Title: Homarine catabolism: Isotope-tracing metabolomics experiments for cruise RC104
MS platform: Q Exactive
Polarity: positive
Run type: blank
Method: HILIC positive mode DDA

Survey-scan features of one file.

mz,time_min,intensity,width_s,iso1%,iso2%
195.9828,20.35,6.3e3,33,-,-
190.0498,20.35,5.4e3,20,-,-
403.8498,20.37,8.3e3,216,-,-
368.8664,20.37,5.9e3,20,-,-
134.0124,20.37,5.1e3,10,-,-
146.0367,20.40,7.2e3,52,-,-
206.9433,20.40,5.1e3,20,-,-
187.1263,20.42,7.3e3,70,-,-
144.1018,20.42,5.0e3,29,-,-
271.9308,20.45,6.1e3,17,-,-
355.3680,20.45,5.3e3,17,-,-
186.9608,20.47,5.0e3,17,-,-
521.3580,20.49,6.6e3,20,-,-
142.9480,20.49,5.9e3,8,-,-
170.0963,20.49,5.4e3,30,-,-
107.0858,20.49,5.4e3,13,-,-
223.0964,20.52,2.1e4,266,-,-
252.9156,20.52,8.0e3,237,-,-
337.8781,20.52,7.0e3,60,-,-
263.9435,20.52,5.4e3,63,-,-
148.9434,20.52,5.3e3,14,-,-
232.1130,20.54,7.4e3,112,-,-
258.9287,20.54,5.0e3,13,-,-
84.0119,20.57,6.3e3,21,-,-
101.1077,20.57,6.0e3,18,-,-
320.9107,20.57,5.2e3,11,-,-
99.0921,20.59,7.7e3,26,-,-
234.1334,20.59,7.2e3,56,-,-
268.1541,20.59,5.6e3,9,-,-
229.9498,20.59,5.3e3,20,-,-
359.9217,20.59,5.2e3,19,-,-
198.1277,20.59,4.9e3,27,-,-
125.0710,20.61,1.6e4,132,-,-
90.5263,20.61,9.8e3,152,-,-
226.1800,20.61,8.3e3,352,-,-
183.0284,20.61,7.3e3,52,-,-
184.9199,20.61,7.1e3,67,-,-
152.1280,20.61,6.7e3,8,-,-
109.0763,20.61,5.8e3,16,-,-
223.0500,20.61,5.7e3,43,-,-
126.0662,20.61,4.9e3,36,-,-
215.1454,20.64,1.0e4,16,-,-
324.2165,20.64,8.7e3,145,-,-
214.9019,20.64,7.8e3,79,-,-
163.0293,20.64,7.3e3,34,-,-
165.1467,20.64,5.5e3,10,-,-
202.9179,20.66,1.8e4,421,-,-
211.1693,20.66,6.7e3,18,-,-
222.9108,20.66,6.4e3,88,-,-
186.1964,20.66,6.0e3,54,-,-
217.9501,20.66,5.9e3,57,-,-
240.9185,20.66,5.4e3,7,-,-
117.1024,20.68,7.8e3,48,-,-
145.9343,20.68,5.6e3,26,-,-
142.1464,20.68,5.5e3,18,-,-
425.8579,20.68,5.2e3,10,-,-
90.0554,20.68,4.9e3,16,-,-
492.3233,20.68,4.8e3,17,-,-
112.0872,20.71,7.0e3,126,-,-
245.0197,20.71,6.7e3,21,-,-
392.8551,20.71,6.4e3,89,-,-
138.9872,20.71,6.0e3,24,-,-
368.8663,20.71,5.4e3,13,-,-
199.1886,20.73,5.2e3,20,-,-
142.1226,20.75,8.4e3,200,-,-
151.0964,20.75,6.0e3,44,-,-
361.9189,20.75,5.5e3,46,-,-
262.9466,20.75,5.3e3,17,-,-
271.9309,20.75,5.3e3,11,-,-
128.1070,20.78,6.8e3,30,-,-
235.9666,20.78,5.6e3,11,-,-
134.0124,20.78,5.3e3,7,-,-
104.9081,20.78,4.8e3,9,-,-
233.1229,20.80,6.3e3,9,-,-
281.9452,20.80,5.9e3,43,-,-
213.1596,20.80,5.0e3,17,-,-
281.9706,20.80,4.8e3,9,-,-
76.0763,20.83,5.0e3,20,-,-
218.9840,20.85,6.0e3,68,-,-
200.9505,20.85,5.9e3,28,-,-
219.9826,20.87,1.8e4,156,-,-
156.9453,20.87,8.0e3,117,-,-
184.0373,20.87,7.6e3,28,-,-
142.0862,20.87,7.6e3,104,-,-
319.9298,20.87,7.5e3,96,-,-
254.9193,20.87,6.7e3,63,-,-
223.0501,20.90,6.8e3,27,-,-
170.0963,20.90,6.2e3,23,-,-
179.9967,20.90,5.7e3,10,-,-
134.0964,20.90,5.3e3,11,-,-
168.1229,20.90,5.1e3,17,-,-
226.0530,20.92,6.8e3,60,-,-
245.0197,20.92,6.6e3,22,-,-
225.0204,20.92,6.3e3,47,-,-
149.0596,20.94,5.5e3,7,-,-
166.0498,20.97,6.0e3,47,-,-
374.9029,20.97,5.9e3,20,-,-
160.9013,20.97,5.5e3,16,-,-
228.1051,20.97,5.3e3,17,-,-
167.1065,20.97,5.0e3,22,-,-
137.0501,20.99,7.4e3,23,-,-
273.9639,20.99,6.8e3,38,-,-
252.1439,20.99,6.5e3,23,-,-
162.1276,20.99,5.8e3,93,-,-
261.9126,20.99,5.2e3,30,-,-
345.9155,21.01,7.6e3,95,-,-
71.0691,21.01,7.0e3,36,-,-
274.2738,21.01,6.4e3,35,-,-
337.8781,21.01,6.2e3,51,-,-
126.0662,21.01,5.2e3,9,-,-
521.3582,21.01,5.0e3,27,-,-
142.1464,21.04,6.2e3,9,-,-
175.0535,21.06,6.2e3,34,-,-
146.9254,21.06,6.1e3,46,-,-
156.1495,21.11,6.1e3,24,-,-
206.9432,21.11,6.0e3,10,-,-
222.9523,21.11,5.9e3,30,-,-
200.9504,21.14,6.9e3,13,-,-
142.9480,21.14,5.8e3,58,-,-
399.0270,21.14,5.1e3,10,-,-
335.9066,21.16,7.1e3,67,-,-
193.1335,21.16,7.1e3,19,-,-
290.2686,21.16,6.8e3,74,-,-
149.0596,21.16,5.7e3,45,-,-
233.9802,21.16,5.1e3,16,-,-
242.9137,21.16,4.7e3,13,-,-
274.9438,21.18,7.4e3,112,-,-
347.8924,21.18,5.9e3,12,-,-
297.9598,21.21,1.2e4,291,-,-
419.9148,21.21,6.6e3,47,-,-
384.4024,21.21,6.3e3,16,-,-
333.9305,21.21,5.6e3,15,-,-
88.0890,21.21,5.1e3,25,-,-
224.0138,21.21,4.8e3,13,-,-
102.5359,21.23,6.7e3,30,-,-
349.9255,21.23,6.3e3,43,-,-
195.9828,21.23,6.2e3,45,-,-
86.0969,21.23,5.5e3,18,-,-
248.9405,21.23,5.4e3,47,-,-
153.1385,21.26,8.1e3,58,-,-
112.0872,21.26,7.7e3,42,-,-
208.1695,21.26,5.3e3,10,-,-
305.9401,21.26,4.9e3,56,-,-
409.8803,21.26,4.8e3,29,-,-
258.9286,21.28,6.3e3,66,-,-
281.9450,21.28,6.1e3,10,-,-
169.1222,21.28,5.4e3,16,-,-
98.9845,21.31,8.6e3,162,-,-
71.0691,21.31,5.1e3,12,-,-
77.0392,21.33,1.3e4,158,-,-
183.0283,21.33,6.7e3,33,-,-
75.0940,21.33,5.5e3,10,-,-
214.1471,21.33,5.3e3,25,-,-
346.8584,21.33,5.2e3,10,-,-
155.1177,21.33,4.9e3,19,-,-
184.1808,21.35,6.8e3,62,-,-
109.0763,21.35,6.3e3,37,-,-
148.9434,21.35,6.3e3,30,-,-
99.9709,21.35,5.2e3,13,-,-
104.9081,21.35,5.2e3,22,-,-
90.1111,21.35,5.0e3,13,-,-
240.1422,21.35,4.9e3,20,-,-
216.0957,21.38,3.2e4,38,-,-
436.3416,21.38,7.4e3,76,-,-
288.9239,21.38,6.5e3,12,-,-
109.1014,21.40,7.9e3,113,-,-
214.9019,21.40,7.7e3,25,-,-
213.2815,21.40,7.6e3,96,-,-
182.0315,21.40,7.5e3,44,-,-
125.0822,21.40,7.5e3,20,-,-
261.9126,21.40,6.5e3,25,-,-
178.0140,21.40,6.4e3,13,-,-
234.1151,21.40,6.2e3,37,-,-
252.1439,21.40,6.0e3,20,-,-
171.1379,21.40,4.7e3,12,-,-
181.1627,21.43,6.9e3,17,-,-
170.0964,21.43,5.4e3,10,-,-
193.1335,21.43,5.2e3,7,-,-
141.1134,21.43,5.1e3,46,-,-
76.0399,21.43,4.9e3,16,-,-
296.9258,21.45,1.1e4,99,-,-
320.9107,21.45,5.7e3,13,-,-
206.9433,21.45,4.8e3,25,-,-
181.9388,21.47,1.2e4,29,-,-
197.2011,21.47,6.2e3,40,-,-
223.0501,21.47,5.8e3,7,-,-
186.1964,21.47,5.2e3,23,-,-
184.0372,21.47,5.2e3,12,-,-
149.1172,21.47,5.1e3,28,-,-
181.0307,21.50,2.7e4,133,-,-
146.0367,21.50,7.7e3,112,-,-
114.9681,21.50,7.7e3,71,-,-
222.9524,21.50,5.7e3,10,-,-
184.0029,21.50,5.4e3,9,-,-
303.9286,21.50,4.9e3,13,-,-
150.0266,21.52,9.0e3,128,-,-
104.9081,21.52,6.1e3,29,-,-
242.9138,21.52,6.1e3,22,-,-
251.9779,21.55,6.4e3,15,-,-
160.9013,21.55,5.8e3,12,-,-
199.1886,21.55,5.6e3,25,-,-
273.9598,21.57,8.6e3,105,-,-
208.1907,21.57,6.7e3,33,-,-
136.0757,21.57,5.5e3,9,-,-
111.1171,21.57,5.3e3,25,-,-
337.9398,21.57,5.3e3,16,-,-
222.9653,21.57,5.1e3,22,-,-
236.0739,21.60,1.8e4,119,-,-
325.9601,21.60,1.0e4,105,-,-
102.0553,21.60,6.6e3,26,-,-
347.8924,21.60,6.5e3,19,-,-
138.9872,21.60,6.1e3,20,-,-
189.9699,21.60,5.6e3,14,-,-
374.9031,21.62,5.0e3,15,-,-
233.1225,21.65,6.9e3,42,-,-
178.0141,21.65,6.1e3,14,-,-
409.8801,21.65,5.5e3,18,-,-
403.8498,21.67,6.7e3,30,-,-
285.1999,21.67,5.9e3,10,-,-
96.0240,21.67,5.4e3,13,-,-
145.9342,21.69,6.5e3,51,-,-
234.1334,21.69,6.5e3,28,-,-
195.9828,21.69,6.4e3,6,-,-
187.1263,21.69,5.9e3,23,-,-
123.0488,21.69,5.4e3,29,-,-
90.0554,21.69,5.3e3,13,-,-
412.8299,21.69,5.2e3,12,-,-
200.9505,21.72,6.4e3,33,-,-
211.1076,21.74,7.6e3,24,-,-
126.0662,21.74,5.8e3,23,-,-
134.0964,21.74,5.4e3,20,-,-
229.1990,21.77,1.1e4,42,-,-
243.2065,21.77,9.5e3,94,-,-
492.3232,21.77,6.8e3,16,-,-
222.1122,21.77,6.8e3,61,-,-
88.0220,21.77,6.6e3,49,-,-
420.3314,21.77,6.5e3,13,-,-
114.5585,21.79,1.0e4,23,-,-
148.9434,21.79,7.6e3,33,-,-
375.9250,21.79,6.9e3,34,-,-
165.0639,21.79,5.1e3,23,-,-
271.9309,21.79,5.0e3,13,-,-
340.9155,21.81,7.0e3,121,-,-
434.8120,21.81,6.5e3,34,-,-
132.9659,21.81,6.1e3,20,-,-
183.0282,21.84,6.9e3,48,-,-
223.0501,21.84,5.7e3,14,-,-
235.9666,21.84,4.8e3,16,-,-
102.0665,21.86,7.3e3,140,-,-
139.0501,21.89,5.9e3,14,-,-
228.9339,21.89,5.2e3,16,-,-
181.0307,21.91,2.3e4,14,-,-
89.0602,21.91,8.9e3,133,-,-
214.9019,21.91,8.3e3,31,-,-
347.8924,21.91,7.8e3,107,-,-
225.0204,21.91,6.8e3,58,-,-
168.1229,21.91,6.7e3,29,-,-
232.1156,21.91,5.6e3,17,-,-
171.1379,21.91,5.5e3,15,-,-
166.0709,21.93,7.3e3,120,-,-
237.9872,21.93,6.3e3,11,-,-
96.0560,21.93,5.4e3,14,-,-
167.0677,21.96,6.4e3,109,-,-
142.1464,21.96,5.2e3,24,-,-
218.9840,21.98,6.6e3,58,-,-
223.9449,21.98,6.0e3,13,-,-
167.1065,21.98,5.8e3,8,-,-
141.1133,21.98,5.2e3,23,-,-
216.0952,22.00,2.6e4,81,-,-
345.9155,22.00,6.8e3,19,-,-
419.9150,22.00,6.1e3,37,-,-
361.9190,22.00,5.9e3,49,-,-
111.1171,22.00,5.8e3,16,-,-
281.9450,22.00,5.1e3,10,-,-
224.0138,22.00,5.1e3,33,-,-
214.0318,22.00,4.9e3,32,-,-
521.3581,22.03,6.1e3,11,-,-
229.9497,22.03,6.0e3,12,-,-
146.9255,22.03,5.4e3,23,-,-
374.9031,22.03,5.4e3,13,-,-
484.8952,22.03,4.8e3,39,-,-
132.9659,22.05,7.4e3,36,-,-
252.1439,22.05,5.8e3,32,-,-
219.9892,22.07,1.6e4,122,-,-
166.0498,22.07,7.2e3,64,-,-
167.0127,22.07,6.5e3,30,-,-
206.9432,22.07,6.4e3,41,-,-
238.8883,22.07,5.8e3,30,-,-
166.9219,22.07,5.4e3,14,-,-
267.9761,22.10,7.7e3,81,-,-
177.9762,22.10,6.5e3,66,-,-
178.0140,22.10,6.4e3,14,-,-
349.9254,22.10,6.3e3,58,-,-
122.0714,22.10,5.8e3,26,-,-
387.8847,22.10,5.7e3,20,-,-
425.8576,22.10,4.9e3,34,-,-
237.9809,22.10,4.8e3,21,-,-
177.0545,22.12,1.8e4,342,-,-
102.5358,22.12,6.9e3,22,-,-
114.5585,22.15,7.4e3,16,-,-
153.1385,22.15,7.2e3,20,-,-
242.9138,22.15,6.7e3,38,-,-
288.9240,22.15,6.3e3,27,-,-
234.1150,22.15,5.8e3,24,-,-
83.0151,22.15,5.5e3,16,-,-
263.9435,22.17,5.5e3,37,-,-
284.8670,22.20,1.6e4,41,-,-
213.2814,22.20,8.3e3,34,-,-
184.9198,22.20,7.6e3,82,-,-
211.1076,22.20,7.6e3,27,-,-
262.9093,22.20,7.6e3,23,-,-
199.1886,22.20,5.3e3,10,-,-
346.8583,22.22,6.5e3,18,-,-
169.1221,22.22,5.3e3,23,-,-
212.9382,22.22,5.1e3,14,-,-
420.3313,22.24,6.2e3,24,-,-
234.1334,22.24,6.1e3,16,-,-
450.9067,22.24,5.4e3,41,-,-
521.3577,22.24,5.2e3,10,-,-
256.2631,22.26,6.7e3,34,-,-
123.0554,22.29,7.6e3,109,-,-
215.1454,22.29,6.9e3,16,-,-
111.1171,22.29,6.2e3,11,-,-
281.9451,22.29,6.1e3,17,-,-
141.9766,22.29,6.1e3,51,-,-
192.9574,22.29,5.9e3,29,-,-
337.9398,22.29,5.0e3,17,-,-
384.4024,22.29,5.0e3,14,-,-
236.0738,22.31,1.7e4,21,-,-
169.1698,22.31,9.4e3,53,-,-
141.1134,22.31,6.7e3,10,-,-
392.8551,22.31,5.6e3,26,-,-
73.0403,22.34,8.7e3,460,-,-
226.1799,22.34,7.4e3,33,-,-
217.9500,22.34,7.1e3,13,-,-
170.0963,22.34,6.0e3,23,-,-
90.1111,22.34,5.5e3,19,-,-
197.2011,22.36,6.7e3,43,-,-
148.9434,22.36,5.6e3,17,-,-
299.9429,22.39,5.5e3,24,-,-
252.9155,22.41,8.8e3,135,-,-
181.1626,22.41,7.7e3,94,-,-
335.9066,22.43,7.5e3,80,-,-
184.0372,22.43,5.7e3,23,-,-
108.0559,22.43,5.1e3,13,-,-
167.0127,22.43,5.0e3,10,-,-
412.8301,22.43,4.8e3,31,-,-
222.1122,22.45,7.9e3,58,-,-
337.8781,22.45,7.2e3,67,-,-
144.1018,22.48,6.0e3,9,-,-
155.1065,22.48,5.8e3,10,-,-
252.1439,22.48,4.9e3,16,-,-
132.1019,22.53,6.5e3,97,-,-
308.8987,22.53,4.8e3,9,-,-
434.8118,22.55,5.7e3,30,-,-
223.9449,22.58,6.8e3,26,-,-
138.9871,22.58,6.0e3,16,-,-
164.9299,22.58,4.8e3,9,-,-
128.1070,22.60,6.1e3,20,-,-
83.0151,22.60,5.7e3,16,-,-
374.9030,22.60,4.8e3,14,-,-
318.9018,22.62,5.3e3,26,-,-
240.1421,22.62,5.3e3,11,-,-
102.0665,22.65,7.6e3,21,-,-
117.1024,22.65,7.3e3,106,-,-
97.0652,22.65,6.0e3,29,-,-
242.9138,22.65,5.3e3,11,-,-
174.1124,22.65,4.8e3,13,-,-
127.0866,22.67,1.0e4,101,-,-
114.5585,22.67,7.2e3,41,-,-
232.1157,22.67,6.3e3,27,-,-
319.9297,22.67,6.3e3,16,-,-
151.1310,22.69,5.6e3,10,-,-
224.0139,22.69,5.5e3,13,-,-
362.8975,22.69,5.4e3,20,-,-
375.9250,22.69,5.3e3,17,-,-
418.8927,22.69,4.9e3,23,-,-
436.3417,22.72,6.0e3,20,-,-
214.9015,22.74,8.2e3,29,-,-
359.9217,22.74,6.5e3,48,-,-
233.1228,22.74,6.4e3,17,-,-
257.9863,22.74,6.1e3,10,-,-
179.9966,22.74,5.8e3,11,-,-
285.1998,22.74,5.0e3,13,-,-
170.0963,22.77,7.1e3,26,-,-
242.9103,22.77,6.9e3,221,-,-
298.9210,22.77,6.8e3,33,-,-
214.0319,22.77,5.8e3,10,-,-
198.0008,22.79,3.2e4,321,-,-
236.0739,22.79,2.3e4,25,-,-
252.1439,22.79,7.7e3,29,-,-
281.9705,22.79,6.8e3,65,-,-
263.9435,22.79,6.4e3,37,-,-
88.0220,22.79,5.8e3,30,-,-
196.9667,22.81,1.0e4,76,-,-
128.0707,22.81,5.1e3,13,-,-
317.0779,22.81,4.9e3,16,-,-
178.9686,22.84,1.4e4,48,-,-
274.9060,22.84,9.6e3,128,-,-
245.0197,22.84,9.4e3,62,-,-
